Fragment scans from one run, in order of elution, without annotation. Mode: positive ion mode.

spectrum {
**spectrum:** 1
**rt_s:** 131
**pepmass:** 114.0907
114.0890:999
113.0247:464
113.9673:331
114.0288:317
}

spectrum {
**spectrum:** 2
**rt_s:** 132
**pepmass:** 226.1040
226.1021:999
130.0903:443
158.9740:365
158.0880:341
176.1184:311
139.9801:299
157.9905:299
166.0004:299
141.9556:293
201.9678:293
205.0305:293
115.0074:287
185.0157:275
207.0765:269
209.1154:263
113.9588:257
191.1606:251
163.0706:227
185.1915:174
130.9645:168
159.0743:132
}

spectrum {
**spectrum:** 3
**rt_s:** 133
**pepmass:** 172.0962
87.0439:999
109.0991:572
140.0460:572
154.9817:481
153.1264:454
148.9705:427
172.0924:327
140.9532:291
143.9737:236
}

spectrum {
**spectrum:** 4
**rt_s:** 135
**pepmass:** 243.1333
132.1011:999
243.1310:526
227.1266:441
197.1235:409
159.9658:372
86.0970:324
116.0095:324
162.0037:319
147.9048:308
95.0873:298
84.9626:287
133.9687:282
89.0566:260
231.0863:260
191.0124:255
167.1011:250
195.9313:239
225.1208:234
219.9520:223
208.1451:218
208.0160:197
197.9986:175
}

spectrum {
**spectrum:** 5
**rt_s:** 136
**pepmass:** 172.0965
172.0984:999
148.9802:850
152.0556:526
112.0359:456
87.0402:421
131.9492:421
143.0901:368
137.0999:359
107.0861:350
153.0869:342
}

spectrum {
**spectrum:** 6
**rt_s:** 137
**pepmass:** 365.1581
365.1560:999
231.1089:178
235.1077:175
363.2932:172
317.0742:164
246.0281:158
243.9092:152
129.1013:149
185.1294:149
363.1682:149
242.0160:137
304.1712:131
278.0908:129
331.2105:111
288.8880:108
167.0677:105
101.0615:102
325.0457:67
350.8896:67
173.1082:18
}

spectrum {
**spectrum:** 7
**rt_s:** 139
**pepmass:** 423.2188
423.2184:999
272.0508:645
375.2303:598
393.2277:590
310.9379:511
117.9661:456
217.0986:456
316.1934:456
390.4024:417
183.0123:401
370.0039:401
250.0668:393
347.1054:393
172.1340:385
409.0453:370
186.1289:362
208.9173:362
185.0808:338
258.9143:330
373.6570:330
384.2055:291
401.7168:291
}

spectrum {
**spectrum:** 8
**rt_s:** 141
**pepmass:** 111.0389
88.0017:999
87.0032:801
109.0201:759
96.0103:687
97.0282:666
88.0185:624
79.0181:572
99.0110:552
92.9516:489
}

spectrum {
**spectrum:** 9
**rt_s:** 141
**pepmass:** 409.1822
409.1833:999
317.1026:186
351.1988:175
121.0630:164
407.1903:158
190.0630:155
272.2181:144
231.2103:141
349.0860:135
227.0817:133
368.2166:119
196.0093:113
195.0947:110
268.1142:107
329.2057:104
359.2541:99
365.1560:99
347.0203:93
307.2229:90
287.9663:79
371.9605:76
310.9625:65
}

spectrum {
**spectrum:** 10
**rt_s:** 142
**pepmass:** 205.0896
205.0900:999
187.0939:295
188.0692:260
202.0698:260
189.0476:236
115.9817:232
161.0689:220
183.0791:220
121.1001:201
185.0673:189
151.1427:161
125.0276:157
163.8917:153
181.9516:145
189.0066:94
}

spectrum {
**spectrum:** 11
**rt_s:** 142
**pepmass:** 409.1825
409.1821:999
221.0087:313
268.1109:296
359.2571:296
309.0968:291
205.9083:269
293.1984:269
367.2597:269
164.1004:247
270.9731:247
223.0882:241
342.8519:241
193.1199:236
280.9091:225
221.9199:209
385.9219:209
391.2041:198
327.0271:176
404.1789:132
284.1234:121
341.8221:55
}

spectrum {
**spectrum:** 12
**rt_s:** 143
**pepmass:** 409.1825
409.1827:999
149.0384:281
386.2420:281
233.1366:262
323.1703:243
359.3066:243
234.9766:228
162.0720:220
169.1218:220
110.0751:212
173.1552:212
124.0359:189
129.0561:181
386.2068:177
407.2579:170
163.0757:166
183.1763:166
207.1052:162
309.9955:158
181.0543:154
359.6760:147
277.1004:143
}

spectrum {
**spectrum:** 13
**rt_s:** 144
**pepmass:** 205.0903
205.0887:999
139.0480:247
183.0817:241
161.0673:211
188.1029:211
123.0791:185
169.1295:185
187.1074:172
130.0867:166
151.0815:143
141.0901:140
169.0882:140
187.0922:140
188.0184:117
187.0990:111
181.9568:104
154.0673:78
}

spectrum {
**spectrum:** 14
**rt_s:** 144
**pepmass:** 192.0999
192.1012:999
113.9440:561
123.9673:479
175.0990:454
157.0674:438
167.9470:421
165.0312:405
128.1071:388
130.0856:388
147.1201:363
175.0306:363
167.9733:355
169.9604:322
149.9474:314
}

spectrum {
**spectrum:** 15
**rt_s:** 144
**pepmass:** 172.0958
125.9852:999
113.9398:911
172.0943:911
150.0107:867
114.0899:838
148.9729:808
97.0963:793
102.9487:720
148.9510:309
143.1091:206
}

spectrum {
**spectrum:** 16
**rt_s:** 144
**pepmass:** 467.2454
467.2442:999
287.1369:576
254.1139:359
423.6879:335
241.0736:317
249.0461:317
261.0200:311
214.1619:306
187.0248:294
368.7582:294
202.8022:282
172.1000:276
278.1570:264
202.0499:259
421.2567:259
465.1568:253
398.3053:247
264.9724:235
271.1858:229
367.2367:229
402.9208:229
240.0869:217
}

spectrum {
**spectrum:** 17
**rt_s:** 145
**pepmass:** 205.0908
205.0914:999
183.0767:933
187.0955:277
184.0814:234
176.0367:228
163.0300:203
135.0407:171
161.0628:171
139.0550:168
189.0721:166
129.0674:140
182.1607:137
123.1144:126
159.0994:126
145.0155:123
189.0065:103
160.0210:100
183.2354:71
159.0794:34
}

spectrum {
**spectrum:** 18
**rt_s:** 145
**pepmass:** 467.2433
467.2473:999
331.9198:259
331.2321:235
256.0624:181
371.2552:181
391.9198:181
184.1542:177
130.0788:167
204.8855:160
465.1011:157
267.0409:153
446.1978:153
117.0911:150
135.0800:150
440.9477:143
322.1633:133
346.0800:133
393.9966:133
144.0762:126
330.9427:123
343.1021:119
384.9889:102
}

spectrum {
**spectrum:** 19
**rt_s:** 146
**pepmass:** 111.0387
99.0107:999
74.9767:588
88.0185:570
97.0258:514
88.0353:439
87.0031:373
}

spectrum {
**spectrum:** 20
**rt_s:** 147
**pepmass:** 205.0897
130.0902:999
205.0904:948
139.0574:675
162.1125:546
183.0768:529
101.0595:512
176.0500:478
178.0629:478
171.1053:470
189.1131:435
106.0313:376
}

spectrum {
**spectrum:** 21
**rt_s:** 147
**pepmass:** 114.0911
114.0911:999
83.0350:385
}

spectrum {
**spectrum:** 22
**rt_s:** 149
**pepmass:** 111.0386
98.5113:999
88.0204:576
107.5062:550
89.5056:533
90.5297:525
95.4793:474
87.0013:466
107.6547:178
}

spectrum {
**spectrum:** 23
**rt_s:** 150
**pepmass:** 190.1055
130.0842:999
128.0330:473
166.9753:383
173.0116:383
168.0843:329
87.0410:323
158.1407:323
107.0471:293
121.9856:293
155.1056:293
105.9618:287
107.9271:281
167.9729:275
125.9853:269
153.9787:269
181.0839:263
172.9593:251
139.9826:245
167.0550:203
148.0984:191
163.0226:174
180.2289:155
}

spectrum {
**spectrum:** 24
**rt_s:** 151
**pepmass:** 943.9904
943.9858:999
661.7255:191
243.9498:188
351.1431:176
140.0462:173
500.7650:170
652.0857:167
812.5299:167
759.9787:161
254.0975:152
736.8069:152
941.8224:152
261.0524:146
232.8941:140
581.0353:140
186.0747:137
390.0885:137
905.3226:137
536.8885:131
873.0588:131
930.1516:131
483.1932:128
}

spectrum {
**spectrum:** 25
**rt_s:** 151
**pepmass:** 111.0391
98.5128:999
99.0143:496
87.0040:416
96.0094:375
99.5306:329
}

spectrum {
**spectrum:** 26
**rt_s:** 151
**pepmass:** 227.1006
227.1020:999
133.0867:291
152.0655:273
161.0640:206
199.0183:206
206.0825:206
183.1173:192
205.0935:184
149.0604:181
175.9604:177
167.0736:166
223.0053:166
209.0784:162
189.0395:159
194.0577:159
139.9827:155
191.1444:147
186.9544:144
150.0961:133
201.0088:81
201.0313:55
}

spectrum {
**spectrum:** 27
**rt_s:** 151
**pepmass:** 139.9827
139.9813:999
95.0835:440
126.0389:360
98.9552:331
131.9790:322
120.9734:312
121.9746:303
128.0622:270
82.0256:265
80.9506:260
116.9649:260
121.0258:251
97.9897:223
97.0298:175
116.9063:109
}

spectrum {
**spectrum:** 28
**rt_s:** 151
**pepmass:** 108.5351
87.0041:999
90.9487:864
77.9965:494
99.0117:483
}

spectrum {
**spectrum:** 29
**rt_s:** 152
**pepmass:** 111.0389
97.0239:999
88.0204:782
106.0867:275
}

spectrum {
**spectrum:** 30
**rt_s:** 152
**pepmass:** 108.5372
87.0084:999
89.0079:999
96.0103:806
98.0114:759
81.0812:626
90.9463:590
95.0796:493
95.1280:373
95.1048:217
}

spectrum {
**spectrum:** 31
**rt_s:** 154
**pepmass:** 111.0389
88.0219:999
97.0318:358
99.0117:337
79.0146:299
108.0160:283
87.0032:123
96.0123:53
83.0804:48
}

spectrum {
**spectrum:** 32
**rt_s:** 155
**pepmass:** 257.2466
161.0287:999
239.1456:786
137.0977:733
152.1122:719
239.1887:639
197.0768:613
178.0976:600
219.2129:600
163.1090:546
154.0626:520
238.0157:400
}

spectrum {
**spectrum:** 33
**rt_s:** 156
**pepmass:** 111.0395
111.0388:999
88.0229:986
99.0139:909
90.0085:833
100.0302:781
74.9768:768
87.0051:743
88.9986:589
94.9440:474
79.0164:282
97.8934:218
}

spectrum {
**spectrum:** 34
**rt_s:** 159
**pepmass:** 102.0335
88.0222:999
79.0163:483
97.0259:375
}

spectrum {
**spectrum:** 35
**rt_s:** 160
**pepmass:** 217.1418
173.0952:999
212.9013:973
181.1186:907
217.1381:868
200.9777:789
137.1255:776
201.0876:710
152.9615:684
201.1073:591
113.9823:579
173.0775:579
159.1372:552
175.0570:526
155.0684:289
213.1102:79
}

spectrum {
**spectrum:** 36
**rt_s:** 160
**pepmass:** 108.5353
98.5109:999
96.0103:256
97.5239:256
100.5088:132
97.7635:119
98.1511:78
99.3601:78
}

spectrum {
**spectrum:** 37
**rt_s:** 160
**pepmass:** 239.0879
239.0889:999
207.8872:87
162.9236:77
197.0851:67
200.1051:65
207.0968:65
197.0516:61
221.1182:61
146.9780:59
198.1498:56
113.0588:55
170.0643:50
163.0632:43
181.0491:43
181.1561:39
223.1091:39
233.0670:30
237.1362:15
}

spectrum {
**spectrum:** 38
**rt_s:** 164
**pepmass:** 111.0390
111.0391:999
96.0056:901
90.0047:853
108.0139:816
82.0184:804
87.0051:804
79.0164:767
99.0098:755
102.0312:695
88.9273:585
98.9564:231
87.0718:207
}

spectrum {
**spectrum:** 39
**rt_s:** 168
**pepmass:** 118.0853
118.0844:999
80.9435:210
99.9476:182
108.0139:151
}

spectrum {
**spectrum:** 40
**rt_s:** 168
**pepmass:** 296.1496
296.1506:999
257.2514:803
279.1297:731
239.1211:450
294.2276:444
237.1014:411
220.0879:379
191.1115:353
130.0723:333
239.0915:333
233.1764:327
202.1124:307
229.0242:307
239.2342:300
211.0810:287
255.0491:287
156.0802:274
250.1049:274
268.2837:268
280.0771:261
237.2802:255
207.1370:222
}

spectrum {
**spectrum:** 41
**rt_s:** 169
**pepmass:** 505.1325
505.1289:999
359.2469:291
133.0854:221
221.1390:218
327.0994:215
427.1367:205
217.1135:187
485.1325:187
89.0597:184
162.0191:181
393.9735:181
462.8965:181
324.8526:175
442.9460:172
420.2461:169
172.0977:162
263.1219:162
304.8653:162
321.1263:162
424.9333:162
378.3022:153
502.9562:150
}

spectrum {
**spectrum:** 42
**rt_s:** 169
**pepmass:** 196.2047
196.2065:999
124.0494:208
177.0618:200
139.0341:186
136.0314:181
123.0440:176
185.0296:165
137.0512:163
114.1267:146
179.1098:146
85.0635:139
168.9928:136
154.1218:125
154.9621:107
149.0556:67
}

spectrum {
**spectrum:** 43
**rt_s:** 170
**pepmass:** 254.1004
238.1035:999
213.1830:743
239.1487:704
85.1002:691
153.0920:653
172.0991:653
192.0691:640
220.0348:640
137.0954:615
167.1090:589
213.0117:589
234.9495:563
193.9249:551
194.0772:512
237.1516:500
100.0728:448
203.0602:435
107.0471:154
}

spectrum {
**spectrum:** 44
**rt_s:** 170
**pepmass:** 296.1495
296.1507:999
129.0517:531
117.0870:517
263.1122:469
263.1606:455
181.0305:427
196.0679:413
139.0488:407
257.2528:379
238.0494:365
280.2334:365
235.1324:358
265.9477:351
275.1518:351
242.1214:344
207.0912:331
235.0501:331
257.1615:324
226.0287:317
237.0598:317
166.0801:310
239.0897:310
}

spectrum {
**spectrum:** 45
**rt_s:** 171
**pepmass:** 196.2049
196.2054:999
114.1260:370
106.0663:238
177.1227:203
109.0266:195
124.0406:185
124.9877:181
174.9787:174
176.9693:164
131.9745:156
179.0885:146
124.0893:132
99.8860:71
}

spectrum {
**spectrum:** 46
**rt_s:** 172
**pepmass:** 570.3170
570.3169:999
151.0769:347
321.0730:300
208.0880:296
315.0849:296
215.0097:286
398.9888:282
361.1726:267
298.8627:258
547.5027:253
513.7986:244
134.0863:239
189.0260:239
343.1580:230
123.0397:225
249.1156:221
321.9356:221
396.9504:221
337.1525:216
344.0571:216
166.0520:211
267.1194:206
}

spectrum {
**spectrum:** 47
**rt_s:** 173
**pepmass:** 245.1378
172.0971:999
187.1149:555
107.0492:408
193.0042:396
222.9460:390
101.0577:361
130.0847:349
189.1068:349
194.9867:319
195.9956:319
208.0995:301
123.0088:266
143.9954:266
228.1317:266
173.1006:248
181.0787:236
135.0802:219
153.0871:219
227.1179:219
186.1103:189
125.0900:183
203.0291:166
}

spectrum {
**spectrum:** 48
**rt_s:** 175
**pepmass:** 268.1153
172.0949:999
268.1133:999
119.0852:827
206.9797:614
190.8780:598
96.0883:500
129.0766:500
257.0595:467
139.0740:459
131.0831:442
156.0752:410
186.1088:410
168.1334:401
173.0980:401
187.1094:401
83.0478:385
181.0465:377
250.1470:377
196.9960:369
209.0842:369
145.0995:344
159.0771:344
}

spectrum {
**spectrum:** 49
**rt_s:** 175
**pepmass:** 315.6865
141.1234:999
279.7445:871
177.1156:848
299.1732:813
144.0741:755
188.1035:755
210.1145:755
233.1339:743
227.1059:720
149.0616:697
105.0675:685
232.1303:674
206.1454:650
293.0694:650
174.0723:639
307.1744:639
207.0488:616
89.0567:604
111.0388:604
296.8796:581
85.0653:569
297.1674:569
}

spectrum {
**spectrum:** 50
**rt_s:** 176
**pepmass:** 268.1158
186.1073:999
268.1126:902
157.9708:679
172.0950:679
251.0551:602
251.1874:602
151.1428:534
224.0753:514
254.8142:495
224.1586:485
173.0979:476
193.0511:476
209.9733:417
174.1011:407
251.1307:388
175.1466:378
181.1615:378
251.0173:369
208.2055:349
196.0874:330
250.1551:291
250.9890:233
}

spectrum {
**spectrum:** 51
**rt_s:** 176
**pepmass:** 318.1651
318.1621:999
299.1522:507
130.0836:476
296.8932:468
177.1174:445
250.1237:445
133.0890:437
277.1173:429
93.0322:421
180.1355:421
200.1361:421
235.1506:414
271.0290:406
208.1023:398
223.0914:367
284.1505:351
273.1098:343
255.0713:336
123.1168:289
305.1152:289
316.2538:195
316.1230:172
}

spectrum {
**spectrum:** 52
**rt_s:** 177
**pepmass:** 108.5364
87.0043:999
98.0134:707
86.0048:629
107.0204:258
}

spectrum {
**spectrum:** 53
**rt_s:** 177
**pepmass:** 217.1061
217.1036:999
174.0854:333
111.0414:304
129.0563:243
173.0812:237
177.9783:202
174.0486:199
211.2109:186
158.9618:183
183.1335:179
193.9498:176
95.0913:173
199.9533:160
194.9700:128
177.0116:118
200.0770:118
198.9539:115
194.9425:106
}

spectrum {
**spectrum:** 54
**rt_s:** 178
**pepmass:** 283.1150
283.1125:999
95.0835:219
165.9777:203
219.1776:187
279.0666:187
175.0493:172
189.1079:165
220.0791:147
189.0423:140
245.0658:140
253.1415:137
248.1344:131
265.2155:131
265.0375:125
265.0797:122
197.0769:109
247.2459:100
237.0751:91
166.0904:84
177.1200:72
226.1931:37
}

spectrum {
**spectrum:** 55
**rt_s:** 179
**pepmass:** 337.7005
188.1032:999
173.0539:852
144.0788:816
133.1005:804
271.1273:780
218.1017:658
232.1273:646
302.1251:633
297.0954:597
205.1021:572
215.0475:560
279.9008:548
329.1844:548
329.6895:548
89.0586:536
211.1272:524
336.1895:524
318.7014:512
113.0631:487
133.0810:475
233.0702:463
238.0188:426
}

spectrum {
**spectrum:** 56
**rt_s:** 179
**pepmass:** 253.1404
253.1398:999
194.1658:266
234.0819:223
144.0884:213
175.0046:196
87.0419:186
83.0822:183
235.1019:170
154.9769:156
172.0925:150
183.9091:150
186.1074:150
211.0088:150
163.1445:143
145.0133:137
194.9700:137
200.9159:127
194.9949:120
152.9764:110
163.0049:110
211.0492:103
207.1284:97
}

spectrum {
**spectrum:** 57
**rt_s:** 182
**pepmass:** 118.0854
118.0865:999
107.5373:388
}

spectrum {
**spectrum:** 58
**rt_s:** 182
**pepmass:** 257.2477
257.2479:999
183.1417:407
121.1003:395
206.1826:359
163.0430:353
157.1201:335
85.0984:329
248.1627:317
108.0429:281
238.9429:245
133.1006:233
145.0613:233
177.1492:209
139.9851:168
188.0652:102
89.0568:84
}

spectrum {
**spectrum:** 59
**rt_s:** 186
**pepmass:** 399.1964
211.0921:999
271.1241:225
275.1321:203
381.1766:190
213.0834:188
211.0406:180
219.1835:178
397.1994:178
367.2373:173
111.0389:158
219.0805:153
382.2331:151
212.0964:148
202.1124:141
352.1723:134
145.1019:129
353.1952:129
353.7147:121
379.2037:119
109.0630:116
229.1088:116
304.0954:116
}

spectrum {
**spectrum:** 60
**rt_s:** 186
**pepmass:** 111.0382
99.0107:999
100.0112:847
87.0021:835
82.0184:822
91.0251:822
88.0199:784
108.0140:569
97.0338:519
99.9357:215
}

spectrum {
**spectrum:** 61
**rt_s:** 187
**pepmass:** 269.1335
269.1348:999
211.0923:473
130.9875:430
263.0703:372
192.1821:323
170.0774:314
215.0621:314
233.1431:309
236.9404:304
247.0966:304
110.0627:294
145.1187:285
180.0982:275
229.2148:275
207.1342:270
233.0654:270
233.0854:251
133.0478:246
211.2052:246
186.1140:241
167.1090:236
187.1067:222
}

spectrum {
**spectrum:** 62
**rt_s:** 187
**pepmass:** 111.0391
100.0351:999
96.0065:768
99.0098:615
77.9948:604
86.9995:582
97.0298:560
}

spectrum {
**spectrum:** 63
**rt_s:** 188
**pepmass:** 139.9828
139.9832:999
82.0322:567
88.0260:522
102.9684:496
120.9778:425
97.0636:367
117.9667:335
109.0743:329
96.0786:322
116.9674:322
82.0282:303
112.0803:271
97.0847:219
}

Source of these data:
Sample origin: Homo sapiens
Acquired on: maXis
Study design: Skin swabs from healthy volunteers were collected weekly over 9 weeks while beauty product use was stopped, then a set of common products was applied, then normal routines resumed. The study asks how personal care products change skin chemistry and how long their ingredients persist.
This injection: material: skin swab, Face; time: week 0; treatment: personal products before study; clinical group: healthy; method: C18 positive ESI, maXis Q-TOF
Title: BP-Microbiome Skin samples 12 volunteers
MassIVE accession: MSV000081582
